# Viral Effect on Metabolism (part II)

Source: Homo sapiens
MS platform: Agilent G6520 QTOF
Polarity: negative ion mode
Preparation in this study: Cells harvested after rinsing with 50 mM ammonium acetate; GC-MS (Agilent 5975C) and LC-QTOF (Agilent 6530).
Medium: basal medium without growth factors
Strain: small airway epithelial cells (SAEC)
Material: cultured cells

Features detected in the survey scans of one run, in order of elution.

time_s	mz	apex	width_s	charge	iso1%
631	718.391	1.4e3	39	-	-
631	702.380	1.4e3	38	-	-
631	943.019	1.1e3	7	-	-
631	562.255	1.0e3	14	-	-
631	646.355	1.0e3	31	-	-
631	675.353	9.8e2	11	-	-
632	367.037	2.2e3	24	-	-
632	731.408	2.2e3	26	-	-
632	553.002	2.2e3	16	1	34
632	538.043	1.7e3	15	-	-
632	421.007	1.7e3	22	-	-
632	592.978	1.6e3	5	-	-
632	715.411	1.3e3	38	-	-
632	691.374	1.2e3	13	-	-
632	747.415	1.2e3	27	-	-
632	635.004	1.2e3	12	-	-
632	689.081	1.2e3	10	-	-
632	605.997	1.1e3	332	-	-
632	277.033	1.1e3	7	-	-
632	722.923	1.1e3	25	-	-
632	788.896	1.0e3	16	-	-
633	527.146	2.3e3	13	-	-
633	682.929	2.3e3	18	-	-
633	644.009	1.3e3	13	-	-
633	365.265	1.2e3	12	-	-
633	729.398	1.1e3	16	-	-
633	424.989	1.0e3	15	-	-
633	908.053	9.8e2	84	-	-
633	433.079	9.8e2	11	-	-
634	516.061	1.9e3	18	-	-
634	548.213	1.2e3	22	-	-
634	315.046	1.2e3	16	-	-
634	716.390	1.1e3	6	-	-
634	616.956	1.1e3	19	-	-
634	60.018	9.7e2	99	-	-
635	660.948	2.2e3	22	-	-
635	528.959	1.4e3	17	-	-
635	676.923	1.1e3	19	-	-
635	706.996	1.0e3	40	-	-
635	279.059	9.8e2	17	-	-
636	275.051	1.8e3	27	-	-
636	580.345	1.8e3	20	-	-
636	314.025	1.3e3	7	-	-
636	494.969	1.0e3	41	-	-
636	337.983	1.0e3	17	-	-
636	530.963	9.9e2	29	-	-
637	295.972	2.0e3	19	-	-
637	180.954	1.8e3	20	-	-
637	526.968	1.5e3	17	-	-
637	407.023	1.3e3	21	-	-
637	329.984	1.1e3	37	-	-
637	246.002	1.0e3	27	-	-
637	482.869	9.7e2	5	-	-
638	190.010	2.5e3	20	-	-
638	387.025	2.3e3	44	-	-
638	361.945	2.2e3	17	-	-
638	492.987	1.5e3	37	-	-
638	178.057	1.4e3	75	-	-
638	225.079	1.3e3	6	-	-
638	340.990	1.1e3	17	-	-
638	512.985	1.0e3	21	-	-
639	563.322	1.6e3	14	-	-
639	342.090	1.5e3	11	-	-
639	594.954	1.2e3	21	-	-
639	174.106	1.1e3	28	-	-
640	329.058	1.6e3	55	-	-
641	99.006	2.9e3	63	-	-
641	450.975	2.3e3	37	-	-
641	401.935	1.4e3	21	-	-
641	516.950	1.4e3	29	-	-
641	718.761	1.1e3	33	-	-
642	392.935	2.3e3	37	-	-
642	467.910	1.3e3	16	-	-
642	177.985	1.2e3	22	-	-
642	407.015	1.1e3	23	-	-
642	205.049	1.0e3	9	-	-
644	134.973	2.0e3	97	-	-
644	444.971	1.4e3	90	-	-
644	211.064	1.3e3	36	-	-
644	326.908	1.1e3	60	-	-
645	263.011	3.1e3	56	-	-
645	612.795	3.0e3	34	-	-
645	195.085	2.5e3	73	-	-
645	546.823	2.3e3	33	-	-
645	339.044	2.0e3	31	-	-
645	581.361	1.6e3	26	-	-
645	360.991	1.6e3	69	-	-
645	458.907	1.3e3	34	-	-
645	371.075	1.3e3	23	-	-
645	337.039	1.1e3	10	-	-
645	628.773	1.1e3	37	-	-
645	300.988	1.1e3	30	-	-
646	258.985	2.0e3	79	-	-
646	416.890	1.8e3	18	-	-
646	254.959	1.7e3	21	-	-
646	286.905	1.5e3	16	-	-
646	480.969	1.4e3	66	-	-
646	474.946	1.4e3	43	-	-
646	347.886	1.2e3	30	-	-
647	416.841	2.6e3	37	-	-
647	824.723	2.5e3	27	-	-
647	562.799	1.8e3	36	-	-
647	544.959	1.0e3	10	-	-
648	280.978	3.0e3	126	-	-
648	218.986	1.8e3	54	-	-
648	276.942	1.4e3	35	-	-
648	458.827	1.2e3	28	-	-
648	840.698	1.2e3	25	-	-
648	258.050	1.1e3	33	-	-
649	352.860	3.0e3	52	-	-
649	434.855	2.3e3	36	-	-
649	98.952	2.0e3	130	-	-
649	368.897	1.4e3	15	-	-
649	328.892	1.4e3	13	-	-
649	432.263	1.2e3	33	-	-
649	489.288	1.1e3	10	-	-
649	534.815	9.8e2	23	-	-
650	392.862	1.7e3	25	-	-
650	254.957	1.6e3	10	-	-
650	380.991	1.5e3	8	-	-
650	253.020	1.4e3	19	-	-
650	165.016	1.2e3	11	-	-
651	238.958	1.3e3	37	-	-
651	930.686	1.2e3	28	-	-
651	394.978	1.0e3	7	-	-
651	473.285	1.0e3	7	-	-
652	456.834	2.4e3	35	-	-
652	546.828	1.7e3	9	-	-
652	466.956	1.6e3	39	-	-
652	354.857	1.6e3	55	-	-
652	192.067	1.4e3	42	-	-
652	345.086	1.2e3	8	-	-
653	246.898	2.4e3	58	-	-
653	162.960	2.0e3	45	-	-
653	286.901	1.9e3	8	-	-
653	540.818	1.4e3	34	-	-
653	304.933	1.3e3	38	-	-
653	375.005	1.2e3	38	-	-
653	450.831	1.1e3	39	-	-
654	269.042	2.3e3	24	-	-
654	222.929	2.1e3	28	-	-
654	253.073	1.9e3	34	-	-
654	225.080	1.5e3	35	-	-
654	556.795	1.2e3	31	-	-
655	350.868	3.1e3	77	-	-
655	339.035	1.7e3	12	-	-
655	328.896	1.4e3	39	-	-
655	189.943	1.2e3	47	-	-
655	371.076	1.0e3	9	-	-
655	547.219	9.9e2	22	-	-
656	329.987	1.1e3	8	-	-
656	261.124	9.6e2	11	-	-
657	242.947	2.5e3	36	-	-
657	180.952	2.2e3	68	-	-
657	286.905	1.7e3	10	-	-
657	532.938	9.9e2	21	-	-
658	249.037	2.5e3	19	-	-
658	288.894	1.1e3	38	-	-
659	277.017	1.4e3	22	-	-
660	380.982	1.2e3	15	-	-
660	297.040	1.1e3	8	-	-
660	518.958	9.8e2	39	-	-
661	146.045	3.0e3	33	-	-
661	330.982	1.7e3	57	-	-
661	430.979	1.2e3	9	-	-
661	307.024	1.0e3	10	-	-
661	211.067	9.9e2	10	-	-
662	439.026	1.4e3	21	-	-
663	568.954	2.4e3	21	-	-
663	415.065	1.5e3	37	-	-
663	476.176	1.5e3	25	-	-
663	608.945	1.3e3	23	-	-
663	275.053	1.1e3	9	-	-
664	373.055	1.8e3	41	-	-
664	349.094	1.5e3	22	-	-
664	419.149	1.2e3	17	-	-
665	203.056	2.8e3	48	-	-
665	502.983	2.7e3	19	-	-
665	459.143	1.2e3	8	-	-
665	208.027	1.0e3	8	-	-
665	127.002	9.6e2	30	-	-
666	309.102	2.4e3	43	-	-
666	271.083	1.9e3	90	-	-
666	391.106	1.1e3	20	-	-
666	392.863	1.1e3	36	-	-
666	307.030	1.0e3	9	-	-
666	417.271	9.7e2	12	-	-
667	163.049	1.8e3	45	-	-
667	177.984	1.3e3	83	-	-
667	353.180	1.3e3	9	-	-
667	489.294	1.1e3	9	-	-
667	513.284	9.7e2	20	-	-
668	255.026	2.3e3	65	-	-
668	243.068	1.0e3	8	-	-
668	525.111	1.0e3	21	-	-
668	174.955	9.9e2	18	-	-
668	201.028	9.6e2	7	-	-
669	275.103	1.3e3	45	-	-
669	211.064	1.2e3	7	-	-
670	205.052	2.2e3	34	-	-
670	273.044	1.7e3	17	-	-
670	309.025	1.0e3	18	-	-
671	269.042	1.7e3	49	-	-
671	229.082	1.2e3	7	-	-
671	275.055	1.1e3	11	-	-
672	277.013	1.1e3	5	-	-
672	368.895	1.1e3	10	-	-
672	388.818	1.0e3	79	-	-
673	209.070	2.2e3	11	-	-
674	249.077	1.6e3	8	-	-
674	416.891	1.1e3	8	-	-
674	297.040	1.0e3	18	-	-
675	255.105	1.1e3	21	-	-
676	286.905	1.6e3	9	-	-
676	242.946	1.5e3	8	-	-
676	178.983	1.2e3	79	-	-
676	248.051	1.2e3	7	-	-
677	334.138	1.4e3	25	-	-
678	461.288	1.4e3	26	-	-
678	232.924	1.0e3	17	-	-
679	305.024	3.0e3	20	-	-
679	463.286	1.0e3	30	-	-
680	368.907	1.1e3	20	-	-
680	258.045	9.8e2	15	-	-
681	430.973	1.2e3	15	-	-
681	495.274	1.0e3	37	-	-
682	416.844	2.0e3	32	-	-
682	470.255	1.6e3	34	-	-
682	663.363	1.4e3	13	-	-
682	276.941	1.4e3	56	-	-
682	132.996	1.1e3	29	-	-
683	135.030	1.9e3	46	-	-
683	339.040	1.7e3	19	-	-
683	273.040	1.4e3	20	-	-
683	689.387	1.0e3	24	-	-
683	414.991	1.0e3	33	-	-
684	310.927	1.9e3	8	-	-
684	435.281	1.1e3	15	-	-
684	513.291	1.1e3	15	-	-
684	471.263	1.1e3	43	-	-
685	253.021	2.4e3	30	-	-
685	517.283	1.1e3	38	-	-
686	131.082	9.9e2	32	-	-
686	494.973	9.7e2	9	-	-
686	329.067	9.7e2	6	-	-
687	358.167	1.5e3	37	-	-
687	881.024	1.4e3	402	-	-
687	365.251	1.3e3	25	-	-
687	448.264	1.3e3	46	-	-
687	1062.019	1.2e3	160	-	-
687	304.169	1.1e3	51	-	-
688	254.959	2.0e3	39	-	-
688	275.104	1.4e3	68	-	-
688	275.053	1.3e3	37	-	-
688	410.995	1.2e3	4	-	-
688	307.026	1.2e3	17	-	-
688	217.005	1.1e3	10	-	-
689	230.986	2.4e3	95	-	-
689	337.230	1.6e3	54	-	-
689	494.297	1.3e3	42	-	-
689	380.979	1.2e3	12	-	-
689	529.282	1.1e3	4	-	-
690	263.009	1.5e3	21	-	-
690	412.993	1.2e3	35	-	-
690	418.250	1.0e3	24	-	-
691	286.909	1.4e3	6	-	-
691	430.974	1.3e3	25	-	-
692	344.999	2.1e3	6	-	-
692	291.097	2.0e3	28	-	-
692	345.078	1.8e3	37	-	-
692	339.037	1.6e3	7	-	-
692	325.026	1.6e3	29	-	-
692	307.029	1.4e3	15	-	-
692	475.299	1.2e3	45	-	-
692	391.241	1.1e3	36	-	-
692	319.086	9.9e2	27	-	-
692	343.128	9.7e2	19	-	-
692	245.047	9.7e2	26	-	-
693	261.127	1.2e3	31	-	-
694	230.989	1.6e3	9	-	-
694	165.016	1.5e3	45	-	-
694	494.967	1.3e3	26	-	-
694	497.275	1.0e3	49	-	-
695	305.027	2.4e3	10	-	-
695	341.038	1.1e3	12	-	-
695	309.028	1.1e3	24	-	-
696	205.053	2.0e3	82	-	-
696	462.994	1.2e3	9	-	-
697	274.054	2.0e3	64	-	-
697	261.058	1.5e3	41	-	-
697	380.975	1.4e3	44	-	-
697	488.276	1.4e3	14	-	-
697	449.161	1.4e3	24	-	-
698	201.023	2.0e3	12	-	-
698	515.289	1.9e3	7	-	-
698	302.946	1.5e3	83	-	-
698	503.271	1.3e3	9	-	-
698	112.985	1.1e3	123	-	-
698	232.920	1.0e3	9	-	-
699	174.059	1.9e3	65	-	-
699	373.000	1.7e3	63	-	-
699	201.024	1.6e3	66	-	-
699	358.170	1.5e3	6	-	-
699	414.253	1.3e3	83	-	-
699	253.216	1.2e3	72	-	-
699	365.246	1.1e3	9	-	-
699	706.993	9.8e2	116	-	-
699	468.272	9.6e2	22	-	-
699	388.137	9.6e2	9	-	-
700	254.956	2.5e3	23	-	-
700	326.854	1.3e3	12	-	-
701	276.049	1.3e3	52	-	-
701	530.292	1.1e3	21	-	-
701	490.289	1.1e3	16	-	-
702	174.954	1.3e3	38	-	-
702	446.253	1.0e3	17	-	-
702	273.029	9.7e2	7	-	-
703	435.286	1.4e3	9	-	-
703	478.962	1.2e3	14	-	-
704	165.020	1.5e3	17	-	-
704	473.275	1.5e3	37	-	-
704	368.914	1.0e3	33	-	-
704	258.925	9.7e2	12	-	-
705	325.020	1.5e3	28	-	-
705	259.072	1.3e3	12	-	-
706	267.035	1.3e3	47	-	-
706	217.003	1.3e3	46	-	-
706	608.384	1.2e3	49	-	-
707	94.981	2.5e3	105	-	-
707	286.914	1.7e3	39	-	-
707	248.048	1.4e3	37	-	-
707	194.983	1.2e3	27	-	-
708	513.294	1.7e3	37	-	-
708	61.989	1.5e3	69	-	-
708	248.043	1.4e3	9	-	-
708	286.102	1.3e3	25	-	-
708	388.132	1.1e3	51	-	-
708	196.990	1.1e3	27	-	-
708	664.349	9.6e2	34	-	-
709	502.254	1.2e3	28	-	-
709	258.985	1.1e3	27	-	-
710	254.958	2.1e3	7	-	-
711	489.285	2.5e3	33	-	-
711	243.075	2.2e3	45	-	-
711	270.938	1.9e3	14	-	-
711	339.041	1.3e3	4	-	-
711	201.060	1.1e3	13	-	-
712	180.952	1.7e3	72	-	-
712	609.350	1.3e3	16	1	50
712	199.170	1.2e3	64	-	-
712	261.125	1.1e3	16	-	-
712	296.943	1.1e3	28	-	-
712	665.335	1.0e3	83	-	-
713	271.081	1.7e3	17	-	-
713	494.297	1.6e3	57	-	-
713	337.234	1.4e3	13	-	-
713	531.285	1.3e3	17	-	-
713	262.873	1.1e3	56	-	-
714	394.975	1.3e3	99	-	-
714	517.279	1.2e3	21	-	-
715	352.858	1.1e3	7	-	-
715	501.270	1.1e3	46	-	-
716	330.979	1.5e3	25	-	-
716	326.902	1.3e3	23	-	-
716	408.281	1.2e3	10	-	-
716	380.978	1.1e3	11	-	-
717	192.069	1.8e3	109	-	-
717	232.921	1.3e3	13	-	-
717	273.024	1.3e3	18	-	-
718	262.954	2.9e3	65	-	-
718	209.069	1.9e3	47	-	-
718	305.033	1.4e3	16	-	-
719	211.064	1.2e3	19	-	-
719	609.358	1.2e3	76	-	-
720	294.898	1.6e3	13	-	-
720	206.913	1.2e3	36	-	-
721	474.259	1.2e3	33	-	-
721	360.985	1.1e3	12	-	-
722	463.292	1.5e3	8	-	-
722	238.902	1.4e3	57	-	-
722	365.240	1.3e3	6	-	-
722	661.368	1.3e3	95	-	-
722	263.103	1.2e3	10	-	-
723	253.073	2.0e3	104	-	-
723	261.126	1.4e3	36	-	-
723	286.104	1.3e3	16	-	-
723	432.819	1.1e3	9	-	-
723	377.183	1.0e3	13	-	-
723	543.297	1.0e3	28	-	-
723	468.268	9.6e2	9	-	-
724	291.099	1.8e3	13	-	-
724	339.039	1.1e3	10	-	-
724	444.246	1.1e3	20	-	-
724	380.975	1.0e3	73	-	-
725	278.927	1.5e3	27	-	-
725	302.885	1.1e3	26	-	-
725	271.011	1.1e3	8	-	-
726	245.044	2.5e3	12	-	-
726	513.299	1.6e3	19	-	-
726	345.091	1.5e3	13	-	-
